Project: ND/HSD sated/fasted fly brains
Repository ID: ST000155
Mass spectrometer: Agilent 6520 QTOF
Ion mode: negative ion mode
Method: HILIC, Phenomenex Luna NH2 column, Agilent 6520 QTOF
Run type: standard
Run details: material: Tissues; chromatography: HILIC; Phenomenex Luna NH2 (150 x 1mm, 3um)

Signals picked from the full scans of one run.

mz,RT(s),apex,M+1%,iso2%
432.834,1404,8.0e2,-,-
516.806,1404,7.6e2,-,-
285.049,1405,8.5e2,-,-
658.799,1405,7.0e2,-,-
364.889,1406,8.1e2,-,-
244.951,1406,6.9e2,-,-
593.774,1406,6.9e2,-,-
254.905,1407,1.4e3,-,-
260.919,1407,1.4e3,-,-
150.936,1407,1.3e3,-,-
612.785,1407,1.3e3,-,-
314.892,1407,9.3e2,-,-
134.973,1407,8.7e2,-,-
275.882,1407,7.4e2,-,-
276.933,1407,7.0e2,-,-
372.968,1408,1.1e3,-,-
120.039,1408,1.1e3,-,-
384.963,1408,8.9e2,-,-
794.006,1408,6.5e2,-,-
330.847,1408,6.4e2,-,-
397.538,1409,1.4e3,-,-
360.967,1409,1.2e3,-,-
537.805,1409,8.9e2,-,-
276.926,1409,6.6e2,-,-
134.972,1410,1.1e3,-,-
212.916,1410,9.7e2,-,-
287.913,1410,7.8e2,-,-
317.894,1410,6.5e2,-,-
551.816,1411,6.7e2,-,-
957.977,1412,1.4e3,-,-
402.555,1412,6.4e2,-,-
479.973,1413,7.7e2,-,-
212.912,1414,1.1e3,-,-
413.875,1414,1.1e3,-,-
418.907,1414,6.5e2,-,-
229.014,1415,1.3e3,-,-
254.958,1415,7.7e2,-,-
155.060,1416,1.3e3,-,-
477.840,1416,1.2e3,-,-
560.810,1416,9.7e2,-,-
550.771,1416,7.7e2,-,-
198.955,1416,7.1e2,-,-
270.931,1416,7.1e2,-,-
254.907,1417,1.5e3,-,-
325.520,1417,1.5e3,33,-
150.937,1417,1.2e3,-,-
371.870,1417,1.1e3,-,-
176.047,1417,1.0e3,-,-
295.886,1417,7.0e2,-,-
674.795,1417,6.5e2,-,-
458.831,1418,1.8e3,-,-
490.801,1418,1.5e3,-,-
94.982,1418,7.2e2,-,-
381.907,1418,6.1e2,-,-
416.871,1419,1.3e3,-,-
658.790,1419,1.2e3,-,-
176.980,1419,8.6e2,-,-
478.843,1419,8.6e2,-,-
391.574,1419,6.7e2,-,-
639.779,1420,1.2e3,-,-
372.968,1420,9.1e2,-,-
701.798,1420,8.3e2,-,-
735.767,1420,6.7e2,-,-
319.886,1420,6.2e2,-,-
157.124,1421,1.3e3,-,-
699.802,1421,9.9e2,-,-
839.739,1421,6.8e2,-,-
435.550,1421,6.2e2,-,-
415.874,1422,1.7e3,-,-
553.818,1422,1.0e3,-,-
340.935,1422,9.7e2,-,-
390.867,1422,7.9e2,-,-
597.825,1422,7.1e2,-,-
604.817,1422,6.5e2,-,-
559.942,1422,6.2e2,-,-
851.128,1423,1.4e3,-,-
657.793,1423,1.2e3,-,-
366.934,1423,1.0e3,-,-
431.835,1423,8.8e2,-,-
716.757,1423,7.8e2,-,-
275.879,1423,6.5e2,-,-
371.538,1424,1.7e3,-,-
372.865,1424,1.6e3,-,-
560.806,1424,1.3e3,-,-
804.773,1424,6.9e2,-,-
197.039,1424,6.0e2,-,-
596.822,1425,1.4e3,-,-
622.822,1425,1.4e3,-,-
761.766,1425,1.2e3,-,-
384.967,1425,9.6e2,-,-
345.012,1425,7.1e2,-,-
864.747,1425,6.9e2,72,-
581.816,1425,6.4e2,-,-
396.544,1425,6.4e2,-,-
594.784,1426,1.7e3,-,-
838.738,1426,7.7e2,-,-
425.058,1427,1.6e3,-,-
558.061,1427,1.4e3,-,-
700.796,1427,1.3e3,-,-
640.784,1427,9.2e2,-,-
759.768,1427,8.9e2,-,-
405.555,1428,9.2e2,-,-
391.566,1428,7.7e2,-,-
544.847,1428,7.5e2,-,-
445.024,1429,1.1e3,-,-
252.924,1429,1.0e3,-,-
226.943,1429,9.4e2,-,-
683.793,1429,8.4e2,-,-
700.941,1429,6.9e2,-,-
761.905,1429,6.8e2,-,-
517.925,1430,1.4e3,-,-
745.085,1430,1.3e3,-,-
683.936,1430,8.8e2,-,-
233.045,1430,8.2e2,-,-
444.913,1430,7.2e2,-,-
761.087,1430,7.0e2,-,-
684.789,1430,6.6e2,-,-
735.903,1430,6.5e2,-,-
653.939,1430,6.3e2,-,-
665.039,1431,1.6e3,43,-
581.955,1431,1.0e3,-,-
399.531,1431,1.0e3,-,-
758.060,1431,1.0e3,-,-
657.933,1431,1.0e3,-,-
621.824,1431,8.6e2,-,-
253.021,1431,8.3e2,-,-
340.940,1431,8.3e2,-,-
624.967,1431,7.9e2,-,-
864.739,1431,6.7e2,-,-
485.983,1432,1.6e3,-,-
483.973,1432,1.4e3,-,-
753.924,1432,1.2e3,38,-
372.972,1432,8.3e2,-,-
544.992,1432,7.2e2,-,-
580.972,1433,1.2e3,-,-
818.060,1433,1.1e3,-,-
800.063,1433,7.3e2,-,-
983.993,1433,6.2e2,-,-
778.104,1434,1.5e3,-,-
557.949,1434,1.4e3,-,-
503.994,1434,1.3e3,-,-
379.535,1434,1.2e3,-,-
503.507,1434,1.2e3,-,-
657.943,1434,9.4e2,-,-
818.069,1434,9.0e2,-,-
285.044,1434,7.8e2,-,-
779.926,1434,7.3e2,-,-
475.035,1434,6.4e2,-,-
746.081,1434,6.4e2,-,-
378.532,1435,1.5e3,-,-
815.087,1435,6.7e2,-,-
493.523,1435,6.6e2,-,-
378.528,1436,1.6e3,-,-
637.982,1436,8.2e2,-,-
448.013,1436,6.9e2,-,-
400.097,1437,8.1e2,-,-
894.080,1437,7.7e2,-,-
563.992,1437,7.3e2,-,-
622.971,1437,6.3e2,-,-
886.048,1438,7.2e2,-,-
290.967,1439,1.1e3,-,-
517.919,1439,1.0e3,-,-
505.521,1439,9.7e2,-,-
482.528,1439,9.1e2,-,-
836.056,1439,8.2e2,-,-
417.535,1439,8.1e2,-,-
446.541,1439,7.3e2,-,-
399.538,1439,7.2e2,-,-
542.996,1439,7.1e2,-,-
745.088,1440,1.5e3,-,-
525.012,1440,1.1e3,87,-
857.070,1440,7.8e2,-,-
637.485,1440,6.5e2,-,-
849.073,1441,1.5e3,-,-
474.027,1441,1.4e3,70,-
589.493,1441,1.2e3,71,-
1007.027,1441,1.0e3,-,-
854.078,1441,8.9e2,-,-
931.050,1441,7.8e2,-,-
504.513,1441,7.7e2,-,-
254.697,1441,7.1e2,-,-
568.515,1441,6.5e2,-,-
398.947,1441,6.5e2,-,-
988.023,1441,6.1e2,-,-
328.044,1441,6.1e2,-,-
357.089,1442,1.9e3,-,-
461.522,1442,1.8e3,-,-
575.083,1442,1.1e3,-,-
176.934,1442,1.0e3,-,-
320.022,1442,1.0e3,-,-
894.069,1442,9.1e2,-,-
495.522,1442,8.2e2,-,-
234.701,1442,7.6e2,-,-
515.505,1442,7.0e2,-,-
493.519,1442,6.8e2,-,-
572.496,1442,6.2e2,-,-
454.037,1443,1.5e3,-,-
243.486,1443,1.3e3,-,-
816.092,1443,1.2e3,-,-
563.502,1443,1.0e3,-,-
1083.999,1443,8.5e2,-,-
819.101,1443,8.2e2,-,-
990.059,1443,8.1e2,-,-
870.060,1443,6.4e2,-,-
1050.032,1443,6.1e2,-,-
401.527,1444,1.7e3,-,-
463.523,1444,1.7e3,34,-
424.536,1444,1.5e3,27,-
352.914,1444,1.3e3,-,-
750.131,1444,1.3e3,-,-
533.514,1444,1.2e3,-,-
510.512,1444,8.8e2,-,-
906.039,1444,8.6e2,-,-
479.066,1444,8.0e2,-,-
389.042,1444,7.7e2,-,-
820.090,1444,7.6e2,-,-
494.029,1444,7.5e2,-,-
1025.039,1444,7.1e2,-,-
78.960,1445,1.4e3,-,-
827.091,1445,1.1e3,67,-
416.042,1445,1.0e3,-,-
838.088,1445,9.4e2,-,-
984.004,1445,8.2e2,-,-
425.032,1445,6.7e2,60,-
835.065,1446,1.2e3,-,-
492.526,1446,1.2e3,-,-
884.026,1446,1.1e3,-,-
157.125,1446,1.0e3,-,-
495.030,1446,9.9e2,80,-
1008.033,1446,7.2e2,-,-
285.096,1446,6.7e2,-,-
890.064,1447,1.6e3,37,-
402.548,1447,1.0e3,-,-
598.498,1447,1.0e3,-,-
956.975,1447,9.9e2,-,-
419.044,1447,8.7e2,-,-
466.535,1447,8.7e2,-,-
551.503,1448,1.5e3,50,-
1024.036,1448,1.2e3,-,-
339.073,1448,1.1e3,-,-
540.516,1448,1.1e3,-,-
482.536,1448,8.9e2,-,-
1065.997,1448,7.0e2,-,-
462.524,1448,6.7e2,-,-
724.093,1448,6.6e2,-,-
827.596,1448,6.2e2,-,-
254.950,1449,1.0e3,-,-
500.508,1449,9.6e2,-,-
431.836,1449,9.4e2,-,-
531.519,1449,8.4e2,-,-
708.121,1449,8.0e2,-,-
548.511,1449,7.8e2,-,-
510.011,1449,7.6e2,-,-
451.515,1450,8.0e2,-,-
491.801,1450,7.8e2,-,-
372.966,1450,7.5e2,-,-
304.011,1450,6.1e2,-,-
609.027,1450,6.0e2,-,-
390.516,1451,9.2e2,-,-
372.542,1451,9.2e2,-,-
595.803,1451,6.8e2,-,-
354.958,1451,6.2e2,-,-
412.529,1452,1.1e3,-,-
292.087,1452,9.3e2,-,-
255.232,1452,8.0e2,-,-
541.011,1452,7.8e2,-,-
636.020,1452,7.4e2,-,-
735.771,1452,6.9e2,-,-
782.033,1452,6.6e2,-,-
683.789,1453,9.3e2,-,-
366.936,1453,7.6e2,-,-
604.811,1453,7.5e2,-,-
684.788,1453,7.2e2,-,-
492.801,1453,7.1e2,-,-
285.046,1453,7.0e2,-,-
296.882,1453,6.6e2,-,-
415.876,1454,1.7e3,-,-
372.866,1454,1.4e3,-,-
254.909,1454,1.3e3,-,-
681.792,1454,1.2e3,-,-
597.823,1454,9.2e2,-,-
141.016,1454,9.2e2,-,-
398.947,1454,9.1e2,-,-
838.747,1454,8.9e2,-,-
478.842,1454,8.2e2,-,-
790.063,1455,7.5e2,-,-
551.819,1455,7.3e2,-,-
384.962,1455,6.7e2,-,-
186.974,1456,1.4e3,-,-
353.857,1456,1.3e3,-,-
354.853,1456,1.2e3,-,-
502.837,1456,1.1e3,-,-
252.924,1456,9.2e2,-,-
275.881,1456,7.8e2,-,-
143.108,1456,7.2e2,-,-
362.899,1456,6.0e2,-,-
630.802,1457,6.3e2,-,-
521.848,1457,6.3e2,-,-
212.913,1458,1.3e3,-,-
733.770,1458,7.7e2,-,-
520.996,1458,7.0e2,-,-
432.831,1459,9.4e2,-,-
384.968,1459,8.8e2,-,-
597.815,1459,7.4e2,-,-
345.009,1459,7.4e2,-,-
630.792,1459,7.3e2,-,-
174.058,1459,6.4e2,-,-
176.935,1460,1.4e3,-,-
701.796,1460,6.6e2,-,-
864.739,1460,6.4e2,-,-
288.910,1461,1.3e3,-,-
390.856,1461,7.1e2,-,-
196.906,1462,1.4e3,-,-
152.932,1462,9.7e2,-,-
595.800,1462,8.0e2,-,-
312.981,1462,7.8e2,-,-
314.898,1463,1.2e3,-,-
255.236,1463,9.0e2,-,-
581.817,1463,7.2e2,-,-
235.921,1463,6.1e2,-,-
287.916,1463,6.0e2,-,-
254.959,1464,8.3e2,-,-
479.969,1464,7.4e2,-,-
435.082,1464,6.4e2,-,-
393.540,1465,1.7e3,-,-
655.794,1465,1.3e3,-,-
658.790,1465,1.0e3,-,-
716.761,1465,8.3e2,-,-
372.972,1465,6.6e2,-,-
311.905,1466,1.5e3,-,-
212.917,1466,8.7e2,-,-
451.522,1466,7.2e2,-,-
559.809,1466,7.2e2,-,-
152.934,1466,7.0e2,-,-
674.803,1466,6.7e2,-,-
490.516,1466,6.5e2,-,-
485.984,1467,7.2e2,-,-
702.796,1467,6.2e2,-,-
295.889,1467,6.0e2,-,-
788.088,1468,9.7e2,-,-
463.988,1468,9.2e2,-,-
623.824,1468,7.6e2,-,-
427.029,1468,7.1e2,-,-
337.063,1468,6.8e2,-,-
415.041,1468,6.5e2,-,-
176.045,1469,1.2e3,-,-
1030.015,1469,1.2e3,-,-
226.942,1469,1.1e3,-,-
208.071,1469,8.8e2,-,-
400.867,1469,6.5e2,-,-
254.954,1470,9.4e2,-,-
435.539,1470,6.7e2,-,-
171.138,1470,6.1e2,-,-
412.920,1471,1.3e3,-,-
318.509,1471,1.2e3,-,-
285.048,1471,7.7e2,-,-
708.774,1471,7.3e2,-,-
96.971,1471,7.0e2,-,-
491.804,1471,6.8e2,-,-
275.884,1471,6.1e2,-,-
98.952,1472,1.2e3,-,-
276.931,1472,8.5e2,-,-
287.909,1472,7.0e2,-,-
502.833,1473,9.7e2,-,-
699.794,1473,8.3e2,-,-
551.822,1473,8.3e2,-,-
339.897,1474,1.1e3,-,-
295.885,1474,7.0e2,-,-
382.903,1474,6.5e2,-,-
458.914,1474,6.0e2,-,-
354.857,1475,1.3e3,-,-
655.792,1475,1.2e3,-,-
314.899,1475,1.1e3,-,-
379.909,1475,8.4e2,-,-
364.887,1475,7.8e2,-,-
491.797,1475,6.1e2,-,-
272.882,1476,1.4e3,-,-
442.874,1476,1.2e3,-,-
425.529,1476,8.2e2,-,-
726.788,1476,6.9e2,-,-
317.890,1477,6.5e2,-,-
390.866,1477,6.4e2,-,-
838.743,1478,8.2e2,-,-
275.884,1478,8.1e2,-,-
597.819,1478,7.0e2,-,-
537.805,1479,9.4e2,-,-
195.938,1479,6.3e2,-,-
175.955,1479,6.2e2,-,-
168.967,1479,6.2e2,-,-
521.979,1480,9.1e2,-,-
581.808,1481,8.7e2,50,-
233.040,1481,8.3e2,-,-
287.909,1481,7.1e2,-,-
197.038,1481,6.5e2,-,-
400.862,1481,6.4e2,-,-
356.990,1481,6.4e2,-,-
212.914,1482,1.2e3,-,-
255.233,1482,8.6e2,-,-
561.809,1482,7.0e2,-,-
492.806,1482,6.5e2,-,-
